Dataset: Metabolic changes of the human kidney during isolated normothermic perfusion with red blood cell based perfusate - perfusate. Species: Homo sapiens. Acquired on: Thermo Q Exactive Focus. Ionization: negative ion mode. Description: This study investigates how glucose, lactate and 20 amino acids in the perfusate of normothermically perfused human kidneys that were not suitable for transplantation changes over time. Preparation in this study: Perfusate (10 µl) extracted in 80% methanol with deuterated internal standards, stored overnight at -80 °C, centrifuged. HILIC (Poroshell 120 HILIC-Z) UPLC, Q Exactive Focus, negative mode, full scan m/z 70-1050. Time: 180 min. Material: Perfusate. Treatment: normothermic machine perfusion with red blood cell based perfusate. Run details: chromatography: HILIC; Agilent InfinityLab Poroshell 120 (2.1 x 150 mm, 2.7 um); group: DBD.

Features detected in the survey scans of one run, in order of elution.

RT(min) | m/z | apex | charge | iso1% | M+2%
17.21 | 175.020 | 1.4e5 | - | - | -
17.22 | 76.970 | 6.7e4 | - | - | -
17.22 | 119.071 | 3.7e4 | - | - | -
17.23 | 174.894 | 1.4e5 | - | - | -
17.23 | 119.000 | 5.0e4 | - | - | -
17.24 | 78.958 | 1.4e5 | - | - | -
17.25 | 174.892 | 6.0e4 | - | - | -
17.26 | 115.007 | 2.0e5 | 1 | 6 | -
17.31 | 76.970 | 6.6e4 | - | - | -
17.32 | 193.026 | 4.1e4 | - | - | -
17.32 | 228.009 | 3.2e4 | - | - | -
17.33 | 125.900 | 3.6e4 | - | - | -
17.35 | 151.061 | 5.1e4 | - | - | -
17.35 | 91.031 | 4.0e4 | - | - | -
17.36 | 111.009 | 6.1e4 | - | - | -
17.40 | 78.958 | 9.0e4 | - | - | -
17.41 | 174.896 | 1.3e5 | - | - | -
17.42 | 78.958 | 1.5e5 | - | - | -
17.42 | 125.900 | 3.8e4 | - | - | -
17.42 | 175.018 | 1.4e5 | - | - | -
17.42 | 119.069 | 5.3e4 | - | - | -
17.43 | 174.893 | 1.1e5 | - | - | -
17.45 | 78.958 | 1.3e5 | - | - | -
17.45 | 175.020 | 1.2e5 | - | - | -
17.45 | 119.070 | 4.5e4 | - | - | -
17.46 | 88.040 | 6.3e4 | - | - | -
17.46 | 91.031 | 4.5e4 | - | - | -
17.46 | 115.007 | 1.9e5 | - | - | -
17.46 | 174.894 | 1.3e5 | - | - | -
17.51 | 78.958 | 1.4e5 | - | - | -
17.52 | 125.900 | 3.2e4 | - | - | -
17.53 | 78.958 | 8.7e4 | - | - | -
17.57 | 118.999 | 5.3e4 | - | - | -
17.58 | 78.958 | 1.4e5 | - | - | -
17.58 | 175.018 | 1.4e5 | - | - | -
17.58 | 159.077 | 3.5e4 | - | - | -
17.60 | 130.060 | 3.1e4 | - | - | -
17.60 | 175.006 | 2.9e4 | - | - | -
17.60 | 183.004 | 3.0e4 | - | - | -
17.61 | 115.007 | 1.6e5 | - | - | -
17.62 | 156.894 | 2.9e4 | - | - | -
17.62 | 145.050 | 3.4e4 | - | - | -
17.63 | 470.854 | 3.0e4 | - | - | -
17.63 | 91.031 | 4.6e4 | - | - | -
17.64 | 125.900 | 3.3e4 | - | - | -
17.65 | 80.974 | 9.4e4 | - | - | -
17.65 | 76.970 | 6.8e4 | - | - | -
17.66 | 175.016 | 9.3e4 | - | - | -
17.67 | 91.031 | 4.2e4 | - | - | -
17.69 | 174.895 | 1.3e5 | - | - | -
17.69 | 124.040 | 6.9e4 | - | - | -
17.71 | 175.019 | 1.3e5 | - | - | -
17.71 | 119.069 | 5.5e4 | - | - | -
17.71 | 118.999 | 4.3e4 | - | - | -
17.71 | 174.892 | 1.0e5 | - | - | -
17.72 | 162.982 | 8.0e4 | - | - | -
17.72 | 175.005 | 3.1e4 | - | - | -
17.73 | 228.009 | 3.8e4 | - | - | -
17.74 | 374.865 | 3.5e4 | - | - | -
17.75 | 174.894 | 1.4e5 | - | - | -
17.75 | 125.900 | 3.2e4 | - | - | -
17.75 | 78.958 | 1.4e5 | - | - | -
17.75 | 76.970 | 6.5e4 | - | - | -
17.75 | 119.000 | 5.2e4 | - | - | -
17.77 | 91.031 | 4.3e4 | - | - | -
17.81 | 175.017 | 1.3e5 | - | - | -
17.81 | 119.069 | 5.6e4 | - | - | -
17.82 | 78.958 | 1.3e5 | - | - | -
17.83 | 125.900 | 3.6e4 | - | - | -
17.84 | 159.077 | 3.0e4 | - | - | -
17.85 | 91.031 | 3.9e4 | - | - | -
17.88 | 434.832 | 4.4e4 | - | - | -
17.91 | 360.957 | 7.9e4 | - | - | -
17.91 | 78.958 | 1.5e5 | - | - | -
17.92 | 91.031 | 4.7e4 | - | - | -
17.94 | 76.970 | 6.8e4 | - | - | -
17.96 | 174.894 | 1.4e5 | - | - | -
17.96 | 234.975 | 9.7e4 | - | - | -
17.96 | 229.001 | 7.8e4 | - | - | -
17.99 | 78.958 | 1.3e5 | - | - | -
17.99 | 221.066 | 4.0e4 | - | - | -
18.01 | 91.031 | 4.2e4 | - | - | -
18.01 | 159.077 | 3.1e4 | - | - | -
18.03 | 78.958 | 1.4e5 | - | - | -
18.03 | 174.907 | 3.1e4 | - | - | -
18.05 | 88.988 | 1.0e5 | - | - | -
18.06 | 174.899 | 4.1e4 | - | - | -
18.08 | 125.900 | 3.5e4 | - | - | -
18.08 | 115.007 | 2.1e5 | - | - | -
18.08 | 78.958 | 1.4e5 | - | - | -
18.11 | 125.900 | 3.2e4 | - | - | -
18.12 | 76.970 | 6.9e4 | - | - | -
18.14 | 193.026 | 4.3e4 | - | - | -
18.17 | 78.959 | 1.1e5 | - | - | -
18.19 | 78.959 | 8.8e4 | - | - | -
18.19 | 191.055 | 3.0e4 | - | - | -
18.19 | 78.958 | 1.3e5 | - | - | -
18.20 | 175.019 | 1.2e5 | - | - | -
18.21 | 105.019 | 1.3e5 | - | - | -
18.21 | 125.900 | 3.1e4 | - | - | -
18.23 | 125.900 | 3.1e4 | - | - | -
18.25 | 174.895 | 1.2e5 | - | - | -
18.27 | 174.899 | 3.7e4 | - | - | -
18.28 | 78.958 | 1.2e5 | - | - | -
18.30 | 130.060 | 3.4e4 | - | - | -
18.30 | 91.031 | 4.4e4 | - | - | -
18.33 | 78.958 | 1.1e5 | - | - | -
18.33 | 384.903 | 3.2e4 | - | - | -
18.34 | 452.843 | 3.1e4 | - | - | -
18.35 | 125.900 | 3.3e4 | - | - | -
18.37 | 76.970 | 7.1e4 | - | - | -
18.38 | 91.031 | 4.2e4 | - | - | -
18.42 | 78.959 | 1.1e5 | - | - | -
18.42 | 174.893 | 9.5e4 | - | - | -
18.42 | 151.040 | 4.0e4 | - | - | -
18.43 | 76.970 | 7.4e4 | - | - | -
18.43 | 276.879 | 8.6e4 | - | - | -
18.43 | 125.900 | 3.1e4 | - | - | -
18.45 | 324.937 | 6.9e4 | - | - | -
18.46 | 245.015 | 1.1e5 | - | - | -
18.48 | 175.019 | 9.3e4 | - | - | -
18.48 | 76.970 | 6.6e4 | - | - | -
18.48 | 119.070 | 4.9e4 | - | - | -
18.48 | 256.871 | 6.1e4 | - | - | -
18.48 | 342.947 | 4.6e4 | - | - | -
18.49 | 420.924 | 2.9e4 | - | - | -
18.51 | 120.035 | 1.7e5 | - | - | -
18.52 | 353.858 | 5.2e4 | - | - | -
18.52 | 174.899 | 4.1e4 | - | - | -
18.52 | 91.031 | 4.1e4 | - | - | -
18.53 | 174.893 | 8.3e4 | - | - | -
18.54 | 156.005 | 1.9e5 | - | - | -
18.54 | 140.986 | 9.6e4 | - | - | -
18.54 | 125.900 | 3.6e4 | - | - | -
18.55 | 180.900 | 9.8e4 | - | - | -
18.57 | 76.970 | 7.4e4 | - | - | -
18.58 | 228.003 | 1.1e5 | - | - | -
18.59 | 168.980 | 1.5e5 | - | - | -
18.59 | 202.035 | 4.1e4 | - | - | -
18.60 | 95.980 | 1.9e5 | - | - | -
18.60 | 157.005 | 1.1e5 | - | - | -
18.60 | 276.886 | 5.6e4 | - | - | -
18.60 | 125.900 | 3.5e4 | - | - | -
18.60 | 334.848 | 2.2e5 | 1 | 18 | -
18.61 | 298.894 | 4.0e4 | - | - | -
18.63 | 111.000 | 5.5e4 | - | - | -
18.63 | 256.939 | 3.2e4 | - | - | -
18.64 | 76.970 | 7.5e4 | - | - | -
18.65 | 119.069 | 5.3e4 | - | - | -
18.65 | 175.019 | 7.9e4 | - | - | -
18.65 | 125.900 | 3.8e4 | - | - | -
18.66 | 430.836 | 6.9e4 | - | - | -
18.66 | 412.826 | 4.2e4 | - | - | -
18.67 | 76.970 | 6.9e4 | - | - | -
18.68 | 91.031 | 3.3e4 | - | - | -
18.70 | 76.970 | 8.5e4 | - | - | -
18.71 | 254.930 | 6.3e4 | - | - | -
18.71 | 125.900 | 3.5e4 | - | - | -
18.72 | 236.920 | 8.3e4 | - | - | -
18.72 | 368.943 | 7.6e4 | - | - | -
18.72 | 428.910 | 4.7e4 | 1 | 19 | -
18.73 | 122.025 | 3.6e4 | - | - | -
18.73 | 372.970 | 3.3e4 | - | - | -
18.74 | 91.031 | 3.9e4 | - | - | -
18.75 | 78.958 | 9.1e4 | - | - | -
18.75 | 390.877 | 6.5e4 | - | - | -
18.75 | 356.907 | 5.1e4 | - | - | -
18.75 | 119.000 | 5.2e4 | - | - | -
18.76 | 110.975 | 3.4e4 | - | - | -
18.77 | 76.970 | 8.6e4 | - | - | -
18.78 | 314.897 | 4.0e4 | - | - | -
18.78 | 294.890 | 1.4e5 | - | - | -
18.78 | 408.888 | 1.0e5 | - | - | -
18.78 | 253.933 | 1.0e5 | - | - | -
18.78 | 372.867 | 5.0e4 | - | - | -
18.78 | 306.926 | 3.2e4 | - | - | -
18.79 | 196.895 | 9.2e4 | - | - | -
18.81 | 294.993 | 9.3e4 | - | - | -
18.81 | 96.960 | 8.9e4 | - | - | -
18.81 | 125.900 | 4.1e4 | - | - | -
18.81 | 348.921 | 3.3e4 | - | - | -
18.81 | 235.922 | 1.1e5 | - | - | -
18.81 | 136.991 | 6.7e4 | - | - | -
18.81 | 288.082 | 5.6e4 | - | - | -
18.81 | 78.959 | 5.5e4 | - | - | -
18.81 | 174.899 | 3.8e4 | - | - | -
18.82 | 313.900 | 5.3e4 | - | - | -
18.83 | 331.910 | 8.0e4 | - | - | -
18.83 | 288.949 | 3.5e4 | - | - | -
18.83 | 293.997 | 3.0e4 | - | - | -
18.83 | 119.070 | 5.0e4 | - | - | -
18.83 | 344.997 | 4.7e4 | - | - | -
18.85 | 76.970 | 8.6e4 | - | - | -
18.86 | 96.977 | 1.2e5 | - | - | -
18.86 | 119.001 | 4.1e4 | - | - | -
18.86 | 114.936 | 3.8e4 | - | - | -
18.87 | 174.893 | 5.6e4 | - | - | -
18.88 | 167.983 | 2.1e5 | 1 | 11 | -
18.88 | 265.147 | 7.9e4 | - | - | -
18.88 | 78.958 | 4.9e4 | - | - | -
